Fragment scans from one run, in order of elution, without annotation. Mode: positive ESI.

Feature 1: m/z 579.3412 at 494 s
peak_mz | abundance [%]
--- | ---
263.000 | 100
180.993 | 44
235.005 | 34
244.990 | 20
319.064 | 13
264.004 | 10
237.057 | 9
199.004 | 8
162.983 | 8
216.994 | 7
219.009 | 7
152.998 | 7
449.203 | 6
309.285 | 5
375.127 | 5
393.138 | 4
291.068 | 4
281.012 | 4
293.121 | 3

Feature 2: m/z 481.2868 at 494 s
peak_mz | abundance [%]
--- | ---
481.288 | 100
479.332 | 4

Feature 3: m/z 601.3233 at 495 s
peak_mz | abundance [%]
--- | ---
601.323 | 100
315.103 | 39
545.259 | 17
259.039 | 16
527.248 | 15
179.071 | 13
499.252 | 11
471.185 | 9
316.106 | 5
501.267 | 5
546.262 | 4
443.189 | 4
528.252 | 4
500.256 | 3
177.032 | 3
472.189 | 2
445.205 | 2
427.192 | 2
369.113 | 1
260.041 | 1
180.075 | 1
215.048 | 1

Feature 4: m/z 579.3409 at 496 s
peak_mz | abundance [%]
--- | ---
263.000 | 100
180.993 | 49
235.005 | 35
244.989 | 21
319.063 | 14
199.004 | 11
219.009 | 9
237.057 | 9
264.003 | 9
162.982 | 8
216.993 | 8
152.998 | 7
449.202 | 7
393.138 | 5
375.128 | 4
281.010 | 4
291.068 | 4
293.121 | 4

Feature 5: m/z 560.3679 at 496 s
peak_mz | abundance [%]
--- | ---
560.364 | 100
309.285 | 40
310.287 | 14
558.349 | 5
144.080 | 4
133.090 | 4
557.357 | 3
558.859 | 3
115.079 | 2
121.105 | 2
557.857 | 2
117.096 | 2

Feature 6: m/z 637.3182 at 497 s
peak_mz | abundance [%]
--- | ---
581.254 | 100
637.317 | 38
393.093 | 36
525.189 | 32
582.257 | 32
337.030 | 27
526.193 | 9
147.120 | 8
583.259 | 6
394.098 | 6
469.126 | 5
239.051 | 5

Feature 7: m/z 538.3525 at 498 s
peak_mz | abundance [%]
--- | ---
538.352 | 100
309.283 | 57
310.288 | 17
133.091 | 7
101.064 | 5
535.345 | 4
135.121 | 3
393.212 | 3
177.117 | 3
536.847 | 3
536.351 | 3
89.060 | 3
337.111 | 3

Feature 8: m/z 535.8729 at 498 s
peak_mz | abundance [%]
--- | ---
309.285 | 100
310.288 | 19
101.063 | 13
133.087 | 11
393.216 | 6
163.083 | 5
135.122 | 5

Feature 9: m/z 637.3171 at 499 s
peak_mz | abundance [%]
--- | ---
581.254 | 100
393.093 | 43
637.317 | 36
525.189 | 34
582.256 | 34
337.029 | 29
526.192 | 10
147.120 | 9
394.098 | 8
583.256 | 6
469.127 | 5
239.051 | 5
338.033 | 4

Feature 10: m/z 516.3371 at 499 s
peak_mz | abundance [%]
--- | ---
516.337 | 100
309.284 | 54
310.287 | 19
513.330 | 11
514.327 | 7
513.840 | 4

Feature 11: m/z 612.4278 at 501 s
peak_mz | abundance [%]
--- | ---
612.426 | 100
315.102 | 5
269.142 | 4
180.992 | 4
117.092 | 3
609.346 | 3
609.421 | 3
175.137 | 2
99.011 | 2
389.257 | 2
259.041 | 2
283.269 | 2
409.134 | 1
313.205 | 1
561.250 | 1
353.071 | 1
233.179 | 1
162.983 | 1
389.178 | 1
199.006 | 1
417.249 | 1
610.423 | 1

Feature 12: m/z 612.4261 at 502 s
peak_mz | abundance [%]
--- | ---
612.426 | 100
180.993 | 5
117.094 | 4
315.101 | 3
609.342 | 3
233.180 | 2
175.137 | 2
447.302 | 2
609.919 | 2
259.039 | 2
610.342 | 2
505.343 | 1
563.393 | 1
389.260 | 1
609.417 | 1
179.072 | 1
209.060 | 1
313.204 | 1
561.255 | 1
269.137 | 1
564.390 | 1
157.106 | 1

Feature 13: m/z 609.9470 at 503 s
peak_mz | abundance [%]
--- | ---
117.094 | 100
175.136 | 80
389.262 | 72
505.345 | 57
447.297 | 49
331.215 | 43
180.993 | 42
186.129 | 40
563.391 | 40
283.267 | 33
233.179 | 30
564.388 | 26
157.106 | 24
255.161 | 24
199.001 | 23
193.169 | 22
390.266 | 21
108.093 | 21
313.208 | 19
409.138 | 19
209.061 | 19
399.239 | 18

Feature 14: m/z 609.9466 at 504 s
peak_mz | abundance [%]
--- | ---
117.093 | 100
180.995 | 79
447.300 | 69
175.135 | 68
389.259 | 62
505.350 | 49
607.432 | 45
233.178 | 42
313.208 | 39
157.104 | 34
157.126 | 33
563.388 | 30
163.075 | 29
186.128 | 27
237.056 | 25
331.211 | 23
255.167 | 23
99.085 | 22
371.251 | 22
187.100 | 19
506.345 | 19
465.191 | 19

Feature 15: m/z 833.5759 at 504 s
peak_mz | abundance [%]
--- | ---
833.573 | 100
309.284 | 6
310.290 | 4
184.078 | 2
311.292 | 2
830.626 | 1
831.553 | 1
830.545 | 1
365.152 | 1
177.126 | 1

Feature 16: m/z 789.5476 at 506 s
peak_mz | abundance [%]
--- | ---
789.548 | 100
309.285 | 5
310.287 | 4
184.080 | 4
445.241 | 3
311.290 | 3
365.140 | 2
475.320 | 2
133.089 | 1
337.111 | 1
786.554 | 1
551.335 | 1
787.540 | 1
117.095 | 1
264.276 | 1
605.561 | 1

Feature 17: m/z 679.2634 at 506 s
peak_mz | abundance [%]
--- | ---
365.142 | 100
337.111 | 43
366.146 | 20
338.113 | 7
365.072 | 3

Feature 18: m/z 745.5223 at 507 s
peak_mz | abundance [%]
--- | ---
745.521 | 100
184.077 | 4
309.284 | 4
310.289 | 3
743.429 | 2
743.498 | 2
89.063 | 1
337.107 | 1

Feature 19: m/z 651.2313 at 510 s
peak_mz | abundance [%]
--- | ---
337.111 | 100
338.113 | 18
309.285 | 12

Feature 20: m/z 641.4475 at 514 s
peak_mz | abundance [%]
--- | ---
641.446 | 100
117.093 | 4
175.136 | 4
447.299 | 3
325.201 | 2
337.108 | 2
389.254 | 2
233.181 | 2
639.425 | 2
505.336 | 1
621.425 | 1
638.447 | 1
298.288 | 1
429.287 | 1
81.035 | 1
255.161 | 1
115.076 | 1
176.141 | 1
186.128 | 1
283.266 | 1
563.382 | 1

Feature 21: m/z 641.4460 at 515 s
peak_mz | abundance [%]
--- | ---
641.447 | 100
175.135 | 4
117.094 | 4
563.381 | 2
389.256 | 2
505.343 | 2
447.300 | 1
325.204 | 1
233.176 | 1
157.108 | 1
639.422 | 1
621.427 | 1
331.213 | 1
337.114 | 1
186.127 | 1
638.442 | 1
303.147 | 1
297.282 | 1
313.204 | 1
639.387 | 1
99.083 | 1
371.249 | 1

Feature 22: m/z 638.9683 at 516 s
peak_mz | abundance [%]
--- | ---
175.136 | 100
117.093 | 63
447.301 | 59
389.263 | 53
563.388 | 47
505.344 | 43
325.199 | 38
186.126 | 37
621.427 | 33
337.111 | 30
331.216 | 29
233.182 | 28
371.253 | 27
262.256 | 25
313.200 | 24
157.106 | 23
99.082 | 21
255.160 | 19
115.075 | 18
176.139 | 17
448.307 | 16
215.151 | 15

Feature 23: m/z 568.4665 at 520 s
peak_mz | abundance [%]
--- | ---
368.358 | 100
568.465 | 31
369.360 | 29
311.301 | 19
123.119 | 16
102.095 | 10
312.306 | 5
394.370 | 4
328.323 | 4
149.062 | 4
95.089 | 4
368.279 | 3

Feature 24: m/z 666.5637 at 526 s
peak_mz | abundance [%]
--- | ---
73.067 | 100
117.094 | 98
175.137 | 96
447.303 | 67
280.265 | 63
650.621 | 62
145.126 | 50
233.177 | 50
298.278 | 50
313.205 | 48
663.459 | 47
262.257 | 45
563.389 | 43
663.571 | 39
281.271 | 39
664.469 | 35
264.278 | 33
255.158 | 32
370.376 | 30
389.257 | 30
184.073 | 30
186.125 | 29

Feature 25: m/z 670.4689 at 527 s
peak_mz | abundance [%]
--- | ---
670.467 | 100
175.136 | 4
389.259 | 3
447.295 | 3
117.093 | 3
563.388 | 2
650.620 | 2
233.178 | 2
280.266 | 2
505.342 | 2
262.259 | 2
564.392 | 1
331.213 | 1
186.127 | 1
621.438 | 1
667.523 | 1
325.202 | 1
157.106 | 1
390.268 | 1
157.128 | 1
668.516 | 1
115.078 | 1

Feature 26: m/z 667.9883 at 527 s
peak_mz | abundance [%]
--- | ---
117.094 | 100
389.252 | 61
233.179 | 55
447.299 | 54
175.136 | 52
650.615 | 50
505.342 | 50
186.128 | 36
157.126 | 33
298.279 | 31
621.423 | 30
280.267 | 28
665.423 | 26
262.254 | 24
157.107 | 24
563.388 | 21
313.201 | 20
622.439 | 18
115.078 | 18
448.303 | 17
99.079 | 16
390.257 | 16

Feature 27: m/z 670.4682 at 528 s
peak_mz | abundance [%]
--- | ---
670.467 | 100
117.094 | 5
175.135 | 3
389.256 | 3
505.340 | 3
447.299 | 2
621.425 | 2
157.107 | 2
313.202 | 2
233.181 | 2
650.616 | 2
563.383 | 1
331.210 | 1
262.255 | 1
371.252 | 1
186.125 | 1
280.267 | 1
215.149 | 1
651.614 | 1
365.141 | 1
298.277 | 1
506.350 | 1

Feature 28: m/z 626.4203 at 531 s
peak_mz | abundance [%]
--- | ---
623.041 | 100
624.042 | 25
626.423 | 10
541.017 | 9
622.040 | 4
559.027 | 3

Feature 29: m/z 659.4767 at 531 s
peak_mz | abundance [%]
--- | ---
117.093 | 100
447.299 | 74
175.136 | 71
389.258 | 58
621.427 | 54
505.344 | 48
115.077 | 42
313.205 | 42
563.382 | 42
331.215 | 33
99.083 | 33
233.177 | 28
87.046 | 28
157.124 | 24
448.304 | 23
157.107 | 22
564.395 | 20
371.243 | 19
108.088 | 17
186.127 | 16
657.496 | 16
622.429 | 15

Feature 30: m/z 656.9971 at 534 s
peak_mz | abundance [%]
--- | ---
115.078 | 100
117.093 | 38
445.284 | 27
447.300 | 21
389.256 | 20
338.118 | 16
387.242 | 15
505.344 | 15
331.210 | 13
339.110 | 13
175.136 | 13
503.330 | 12
563.382 | 12
157.126 | 11
233.178 | 11
97.067 | 10
621.428 | 10
99.084 | 10
116.079 | 10
185.119 | 10
655.487 | 9
561.378 | 9

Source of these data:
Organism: Homo sapiens
Acquired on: maXis
Preparation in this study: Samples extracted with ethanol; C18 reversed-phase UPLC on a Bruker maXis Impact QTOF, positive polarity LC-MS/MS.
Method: C18 RP-UPLC maXis Impact positive mode
Material: feces
Clinical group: healthy late preterm infant
